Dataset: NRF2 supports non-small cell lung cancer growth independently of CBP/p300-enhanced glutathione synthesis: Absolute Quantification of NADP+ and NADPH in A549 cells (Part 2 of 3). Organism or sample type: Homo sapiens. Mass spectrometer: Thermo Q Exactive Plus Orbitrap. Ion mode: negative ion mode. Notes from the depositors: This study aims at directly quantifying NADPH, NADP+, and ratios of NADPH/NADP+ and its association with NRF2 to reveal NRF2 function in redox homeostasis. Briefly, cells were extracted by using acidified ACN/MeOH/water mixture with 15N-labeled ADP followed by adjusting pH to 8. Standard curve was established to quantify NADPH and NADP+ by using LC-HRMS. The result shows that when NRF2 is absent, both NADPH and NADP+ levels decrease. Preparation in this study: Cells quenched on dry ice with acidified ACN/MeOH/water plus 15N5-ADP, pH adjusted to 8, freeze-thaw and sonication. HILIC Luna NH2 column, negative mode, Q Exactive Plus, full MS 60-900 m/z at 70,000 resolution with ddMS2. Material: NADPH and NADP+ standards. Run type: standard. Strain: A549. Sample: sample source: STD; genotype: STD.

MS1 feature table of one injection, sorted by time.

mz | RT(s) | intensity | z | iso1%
172.081 | 14 | 4.7e5 | - | -
203.030 | 14 | 4.0e4 | - | -
272.089 | 14 | 3.1e4 | - | -
146.966 | 14 | 2.7e4 | - | -
157.054 | 14 | 8.4e4 | - | -
624.914 | 15 | 2.7e4 | - | -
94.981 | 15 | 9.6e5 | - | -
216.969 | 15 | 4.2e4 | - | -
257.239 | 15 | 3.3e4 | - | -
172.103 | 15 | 7.1e4 | - | -
501.134 | 15 | 4.9e4 | - | -
478.986 | 15 | 3.0e4 | - | -
114.935 | 15 | 2.8e4 | - | -
157.087 | 15 | 2.7e4 | - | -
155.947 | 16 | 7.2e5 | - | -
234.983 | 16 | 4.0e4 | - | -
161.072 | 16 | 2.9e4 | - | -
603.960 | 16 | 2.6e4 | - | -
207.030 | 16 | 4.1e4 | - | -
600.954 | 16 | 3.9e4 | - | -
238.994 | 16 | 3.3e4 | - | -
221.046 | 16 | 2.6e4 | - | -
160.008 | 16 | 2.6e4 | - | -
172.026 | 16 | 3.0e4 | - | -
172.016 | 16 | 2.7e4 | - | -
157.054 | 17 | 8.7e4 | - | -
142.975 | 17 | 3.1e4 | - | -
270.975 | 17 | 3.0e4 | - | -
155.002 | 17 | 2.1e5 | - | -
248.978 | 17 | 8.2e4 | - | -
202.993 | 17 | 3.4e4 | - | -
269.213 | 17 | 3.0e4 | - | -
61.987 | 17 | 3.5e4 | - | -
126.997 | 17 | 2.9e4 | - | -
546.020 | 18 | 4.7e4 | - | -
160.912 | 18 | 2.8e4 | - | -
361.980 | 18 | 2.8e4 | - | -
662.909 | 18 | 2.7e4 | - | -
441.017 | 18 | 2.6e4 | - | -
157.054 | 18 | 9.1e4 | - | -
60.020 | 18 | 6.3e4 | - | -
213.150 | 18 | 2.9e4 | - | -
569.980 | 18 | 2.9e4 | - | -
252.970 | 18 | 2.8e4 | - | -
94.981 | 19 | 9.8e5 | - | -
172.040 | 19 | 3.2e4 | - | -
141.013 | 19 | 4.2e5 | - | -
559.953 | 19 | 5.2e4 | - | -
526.966 | 19 | 5.1e4 | - | -
272.013 | 19 | 4.2e4 | - | -
277.130 | 19 | 2.9e4 | - | -
155.002 | 19 | 2.2e5 | - | -
564.344 | 19 | 4.9e4 | - | -
248.080 | 19 | 4.2e4 | - | -
66.012 | 19 | 4.0e4 | - | -
248.997 | 19 | 3.3e4 | - | -
217.034 | 19 | 3.1e4 | - | -
340.204 | 19 | 2.7e4 | - | -
138.020 | 19 | 2.6e4 | - | -
265.075 | 19 | 2.6e4 | - | -
157.054 | 20 | 8.5e4 | - | -
154.954 | 20 | 4.2e4 | - | -
154.943 | 20 | 3.7e4 | - | -
149.061 | 20 | 2.7e4 | - | -
88.041 | 20 | 2.9e4 | - | -
60.020 | 20 | 6.2e4 | - | -
463.114 | 20 | 3.6e4 | - | -
609.927 | 20 | 3.0e4 | - | -
249.076 | 20 | 2.6e4 | - | -
695.313 | 21 | 1.1e6 | 1 | 35
681.296 | 21 | 9.4e4 | - | -
671.933 | 21 | 2.8e4 | - | -
282.251 | 21 | 2.7e4 | - | -
390.255 | 21 | 2.6e4 | - | -
172.082 | 21 | 4.0e5 | - | -
184.996 | 21 | 5.2e4 | - | -
533.156 | 21 | 4.1e4 | - | -
236.185 | 21 | 3.6e4 | - | -
257.046 | 21 | 2.8e4 | - | -
242.176 | 21 | 1.6e5 | - | -
102.056 | 21 | 3.5e4 | - | -
668.925 | 22 | 5.6e4 | - | -
299.014 | 22 | 4.5e4 | - | -
159.093 | 22 | 3.3e4 | - | -
336.964 | 22 | 2.9e4 | - | -
141.012 | 22 | 5.1e5 | - | -
216.981 | 22 | 7.1e4 | - | -
238.994 | 22 | 4.6e4 | - | -
578.991 | 22 | 3.2e4 | - | -
149.046 | 22 | 2.8e4 | - | -
311.099 | 23 | 5.8e5 | - | -
76.970 | 23 | 3.5e5 | - | -
240.064 | 23 | 2.2e5 | - | -
204.983 | 23 | 4.0e4 | - | -
215.995 | 23 | 3.6e4 | - | -
98.025 | 23 | 3.0e4 | - | -
461.116 | 23 | 1.2e5 | 1 | 49
313.096 | 23 | 8.8e4 | - | -
614.985 | 23 | 8.2e4 | - | -
91.022 | 23 | 7.9e4 | - | -
217.995 | 23 | 4.2e4 | - | -
527.323 | 23 | 2.6e4 | - | -
521.138 | 23 | 5.4e4 | - | -
480.957 | 23 | 4.6e4 | - | -
174.985 | 23 | 4.1e4 | - | -
150.003 | 23 | 3.8e4 | - | -
365.032 | 23 | 3.4e4 | - | -
378.985 | 23 | 1.7e5 | - | -
414.985 | 23 | 1.4e5 | - | -
457.999 | 23 | 1.3e5 | - | -
312.099 | 23 | 1.2e5 | - | -
298.047 | 23 | 1.0e5 | - | -
376.997 | 23 | 7.7e4 | - | -
264.946 | 23 | 6.6e4 | - | -
217.036 | 23 | 5.1e4 | - | -
441.018 | 23 | 4.6e4 | - | -
361.980 | 23 | 4.5e4 | - | -
360.017 | 23 | 4.3e4 | - | -
216.935 | 23 | 4.1e4 | - | -
371.120 | 24 | 7.5e5 | 1 | 27
433.296 | 24 | 8.2e4 | - | -
74.989 | 24 | 6.8e4 | - | -
295.155 | 24 | 4.6e4 | - | -
155.033 | 24 | 3.9e4 | - | -
417.322 | 24 | 3.8e4 | - | -
151.041 | 24 | 2.9e4 | - | -
149.010 | 24 | 4.7e5 | - | -
176.997 | 24 | 8.9e4 | - | -
407.281 | 24 | 7.1e4 | - | -
128.036 | 24 | 5.9e4 | - | -
175.047 | 24 | 4.6e4 | - | -
137.036 | 24 | 4.0e4 | - | -
209.013 | 24 | 3.9e4 | - | -
313.079 | 24 | 1.0e6 | - | -
141.013 | 24 | 5.5e5 | - | -
141.012 | 24 | 5.2e5 | - | -
297.047 | 24 | 4.6e5 | - | -
434.266 | 24 | 3.6e5 | 1 | 33
299.025 | 24 | 2.4e5 | - | -
314.078 | 24 | 2.2e5 | - | -
442.980 | 24 | 1.5e5 | - | -
532.983 | 24 | 1.4e5 | - | -
373.045 | 24 | 1.2e5 | - | -
184.010 | 24 | 8.0e4 | - | -
437.241 | 24 | 7.6e4 | - | -
385.002 | 24 | 4.8e4 | - | -
216.972 | 24 | 4.7e4 | - | -
74.991 | 24 | 4.6e4 | - | -
60.993 | 24 | 3.9e4 | - | -
137.025 | 24 | 3.7e4 | - | -
374.245 | 25 | 1.2e6 | 1 | 25
172.079 | 25 | 2.5e5 | 1 | 17
315.075 | 25 | 1.8e5 | - | -
205.160 | 25 | 1.4e5 | - | -
282.066 | 25 | 1.2e5 | - | -
448.997 | 25 | 9.7e4 | - | -
321.063 | 25 | 8.5e4 | - | -
242.039 | 25 | 7.8e4 | - | -
286.065 | 25 | 7.5e4 | - | -
74.989 | 25 | 7.3e4 | - | -
343.170 | 25 | 6.6e4 | - | -
287.062 | 25 | 6.2e4 | - | -
565.968 | 25 | 6.1e4 | - | -
203.030 | 25 | 5.3e4 | - | -
485.313 | 25 | 5.2e4 | - | -
315.058 | 25 | 5.1e4 | - | -
157.994 | 25 | 4.9e4 | - | -
376.987 | 25 | 4.8e4 | - | -
460.988 | 25 | 4.6e4 | - | -
175.039 | 25 | 4.3e4 | - | -
270.975 | 25 | 4.2e4 | - | -
157.087 | 25 | 4.0e4 | - | -
556.943 | 25 | 3.5e4 | - | -
285.065 | 25 | 6.1e5 | - | -
155.002 | 25 | 2.2e5 | - | -
300.081 | 25 | 1.9e5 | - | -
250.145 | 25 | 7.1e4 | - | -
524.984 | 25 | 6.1e4 | - | -
243.035 | 25 | 5.9e4 | - | -
71.037 | 25 | 5.4e4 | - | -
383.015 | 25 | 4.6e4 | - | -
525.344 | 25 | 4.2e4 | - | -
206.997 | 25 | 4.1e4 | - | -
102.056 | 25 | 3.0e4 | - | -
73.030 | 25 | 5.8e5 | - | -
301.078 | 25 | 1.5e5 | - | -
445.187 | 25 | 1.2e5 | 1 | 31
638.946 | 25 | 8.1e4 | - | -
421.155 | 25 | 6.0e4 | - | -
720.949 | 25 | 5.8e4 | - | -
300.026 | 25 | 5.2e4 | - | -
201.021 | 25 | 5.0e4 | - | -
226.007 | 25 | 4.7e4 | - | -
135.971 | 26 | 1.2e6 | - | -
165.041 | 26 | 6.5e5 | 1 | 7
125.043 | 26 | 2.2e5 | - | -
445.201 | 26 | 2.0e5 | 1 | 20
221.049 | 26 | 1.1e5 | - | -
166.041 | 26 | 9.1e4 | - | -
231.019 | 26 | 6.6e4 | - | -
540.002 | 26 | 6.5e4 | - | -
217.033 | 26 | 5.4e4 | - | -
253.075 | 26 | 5.0e4 | - | -
210.008 | 26 | 5.0e4 | - | -
359.048 | 26 | 4.8e4 | - | -
309.171 | 26 | 7.5e4 | - | -
73.030 | 26 | 5.4e5 | - | -
177.077 | 26 | 1.3e5 | - | -
301.060 | 26 | 7.5e4 | - | -
71.014 | 26 | 3.5e4 | - | -
150.009 | 27 | 6.9e4 | - | -
216.978 | 27 | 4.6e4 | - | -
352.929 | 27 | 3.7e4 | - | -
143.072 | 27 | 2.9e4 | - | -
155.947 | 27 | 8.0e5 | - | -
310.902 | 27 | 5.3e4 | - | -
103.040 | 27 | 5.3e4 | - | -
167.038 | 27 | 5.3e4 | - | -
138.934 | 27 | 5.1e4 | - | -
397.108 | 27 | 3.2e4 | - | -
417.156 | 27 | 3.2e4 | - | -
196.903 | 28 | 4.5e4 | - | -
151.007 | 28 | 4.0e4 | - | -
257.046 | 28 | 3.9e4 | - | -
288.909 | 28 | 3.8e4 | - | -
132.996 | 28 | 3.5e4 | - | -
149.061 | 28 | 2.8e4 | - | -
277.130 | 28 | 5.0e4 | - | -
237.150 | 28 | 4.7e4 | - | -
239.033 | 28 | 5.9e5 | - | -
233.155 | 28 | 2.0e5 | 1 | 15
149.001 | 28 | 1.3e5 | - | -
158.073 | 28 | 1.2e5 | - | -
227.138 | 28 | 1.1e5 | - | -
242.166 | 28 | 1.1e5 | - | -
137.937 | 28 | 8.7e4 | - | -
240.151 | 28 | 6.9e4 | - | -
154.943 | 28 | 6.2e4 | - | -
84.951 | 28 | 5.4e4 | - | -
599.299 | 28 | 4.6e4 | - | -
177.092 | 28 | 4.1e4 | - | -
585.008 | 28 | 3.7e4 | - | -
146.025 | 28 | 3.6e4 | - | -
106.049 | 28 | 3.5e4 | - | -
293.891 | 28 | 3.2e4 | - | -
132.065 | 28 | 2.7e4 | - | -
253.145 | 28 | 2.6e4 | - | -
173.086 | 28 | 1.2e6 | - | -
73.030 | 28 | 6.1e5 | - | -
268.182 | 28 | 3.6e5 | 1 | 22
198.104 | 28 | 3.3e5 | - | -
228.151 | 28 | 2.5e5 | - | -
157.065 | 28 | 2.0e5 | - | -
224.119 | 28 | 1.1e5 | - | -
227.041 | 28 | 1.1e5 | - | -
129.046 | 28 | 8.8e4 | - | -
201.117 | 28 | 8.3e4 | - | -
252.151 | 28 | 5.3e4 | - | -
214.988 | 28 | 4.8e4 | - | -
287.151 | 28 | 4.7e4 | - | -
202.135 | 28 | 3.1e4 | - | -
509.022 | 28 | 3.1e4 | - | -
177.904 | 28 | 2.8e4 | - | -
184.088 | 29 | 1.3e5 | - | -
145.077 | 29 | 1.3e5 | - | -
212.120 | 29 | 9.2e4 | - | -
117.929 | 29 | 8.3e4 | - | -
246.994 | 29 | 5.7e4 | - | -
133.078 | 29 | 5.1e4 | - | -
192.912 | 29 | 5.0e4 | - | -
381.113 | 29 | 4.6e4 | - | -
241.171 | 29 | 3.7e4 | - | -
96.978 | 29 | 2.7e4 | - | -
226.135 | 29 | 5.5e5 | - | -
100.934 | 29 | 4.6e5 | - | -
99.926 | 29 | 2.9e5 | - | -
155.002 | 29 | 2.2e5 | - | -
301.167 | 29 | 2.2e5 | 1 | 18
131.062 | 29 | 2.2e5 | - | -
297.135 | 29 | 2.1e5 | 1 | 17
357.156 | 29 | 1.5e5 | 1 | 23
241.146 | 29 | 1.5e5 | - | -
235.084 | 29 | 1.4e5 | - | -
176.895 | 29 | 1.3e5 | - | -
272.883 | 29 | 1.2e5 | - | -
115.921 | 29 | 9.9e4 | - | -
130.944 | 29 | 9.9e4 | - | -
116.973 | 29 | 9.4e4 | - | -
123.057 | 29 | 8.0e4 | - | -
254.166 | 29 | 6.7e4 | - | -
101.934 | 29 | 6.6e4 | - | -
240.036 | 29 | 5.2e4 | - | -
159.093 | 29 | 5.0e4 | - | -
236.166 | 29 | 4.7e4 | - | -
115.030 | 29 | 4.6e4 | - | -
564.345 | 29 | 4.4e4 | - | -
118.970 | 29 | 3.9e4 | - | -
249.038 | 29 | 3.8e4 | - | -
210.062 | 29 | 3.3e4 | - | -
208.073 | 29 | 2.8e4 | - | -
266.161 | 29 | 2.7e4 | - | -
235.182 | 29 | 4.1e5 | 1 | 17
105.046 | 29 | 3.2e5 | - | -
208.065 | 29 | 8.8e4 | - | -
368.976 | 29 | 8.1e4 | - | -
108.997 | 29 | 7.1e4 | - | -
286.974 | 29 | 6.4e4 | - | -
169.963 | 29 | 4.5e4 | - | -
211.099 | 29 | 4.4e4 | - | -
166.051 | 29 | 4.2e4 | - | -
98.939 | 29 | 3.5e4 | - | -
274.060 | 29 | 3.4e4 | - | -
93.035 | 29 | 3.2e4 | - | -
238.135 | 29 | 3.2e4 | - | -
77.970 | 29 | 2.8e4 | - | -
225.017 | 29 | 2.6e4 | - | -
213.056 | 30 | 7.8e5 | 1 | 11
168.963 | 30 | 3.4e5 | - | -
186.974 | 30 | 2.2e5 | - | -
157.054 | 30 | 1.3e5 | - | -
125.066 | 30 | 9.9e4 | - | -
171.076 | 30 | 7.9e4 | - | -
60.020 | 30 | 5.9e4 | - | -
285.047 | 30 | 5.4e4 | - | -
109.041 | 30 | 5.4e4 | - | -
286.104 | 30 | 4.6e4 | - | -
289.087 | 30 | 4.2e4 | - | -
556.943 | 30 | 4.2e4 | - | -
89.015 | 30 | 3.4e4 | - | -
140.026 | 30 | 2.6e4 | - | -
215.132 | 30 | 7.5e4 | - | -
113.022 | 30 | 1.0e5 | - | -
61.021 | 30 | 9.8e4 | - | -
170.961 | 30 | 3.1e4 | - | -
189.008 | 31 | 6.1e5 | 1 | 7
76.970 | 31 | 3.9e5 | - | -
194.082 | 31 | 1.9e5 | - | -
146.998 | 31 | 9.6e4 | - | -
137.025 | 31 | 3.6e4 | - | -
668.924 | 31 | 3.2e4 | - | -
125.043 | 31 | 6.1e5 | 1 | 6
503.085 | 31 | 4.0e5 | 1 | 41
390.240 | 31 | 8.1e4 | - | -
248.978 | 31 | 6.2e4 | - | -
207.046 | 31 | 5.2e4 | - | -
124.043 | 31 | 4.4e4 | - | -
211.065 | 31 | 3.8e4 | - | -
322.968 | 31 | 3.7e4 | - | -
137.036 | 31 | 2.9e4 | - | -
525.344 | 31 | 2.7e4 | - | -
274.145 | 31 | 6.8e4 | - | -
150.983 | 31 | 5.0e4 | - | -
512.331 | 31 | 4.4e4 | - | -
111.028 | 31 | 3.6e4 | - | -
214.969 | 31 | 3.4e4 | - | -
155.002 | 32 | 2.1e5 | - | -
216.982 | 32 | 4.9e4 | - | -
202.030 | 32 | 4.4e4 | - | -
505.065 | 32 | 3.6e4 | - | -
138.020 | 32 | 3.6e4 | - | -
252.970 | 32 | 5.6e4 | - | -
374.140 | 32 | 4.9e4 | - | -
160.912 | 32 | 4.2e4 | - | -
720.948 | 32 | 3.5e4 | - | -
213.150 | 32 | 2.7e4 | - | -
184.996 | 33 | 4.6e4 | - | -
141.000 | 33 | 4.0e4 | - | -
78.966 | 33 | 3.9e4 | - | -
305.082 | 33 | 3.8e5 | 1 | 26
211.134 | 33 | 5.1e4 | - | -
254.091 | 33 | 7.1e4 | - | -
365.200 | 33 | 6.4e4 | - | -
404.970 | 33 | 6.0e4 | - | -
168.016 | 33 | 4.8e4 | - | -
352.929 | 33 | 4.7e4 | - | -
155.951 | 33 | 2.8e4 | - | -
183.993 | 34 | 6.3e5 | - | -
155.002 | 34 | 2.2e5 | - | -
157.055 | 34 | 8.5e4 | - | -
473.283 | 34 | 6.6e4 | - | -
367.358 | 34 | 6.3e4 | - | -
165.056 | 34 | 5.2e4 | - | -
469.029 | 34 | 4.6e4 | - | -
221.046 | 34 | 3.7e4 | - | -
87.045 | 34 | 3.5e4 | - | -
553.339 | 34 | 3.3e4 | - | -
365.033 | 34 | 3.2e4 | - | -
135.971 | 34 | 1.2e6 | - | -
511.328 | 34 | 1.4e5 | - | -
381.231 | 34 | 5.2e4 | - | -
397.332 | 34 | 3.4e4 | - | -
232.985 | 34 | 3.1e4 | - | -
172.081 | 34 | 5.3e5 | - | -
141.012 | 34 | 5.2e5 | - | -
141.006 | 34 | 7.5e4 | - | -
431.045 | 34 | 6.8e4 | - | -
216.982 | 34 | 6.3e4 | - | -
181.072 | 34 | 5.6e4 | - | -
653.302 | 34 | 5.5e4 | - | -
376.997 | 34 | 4.4e4 | - | -
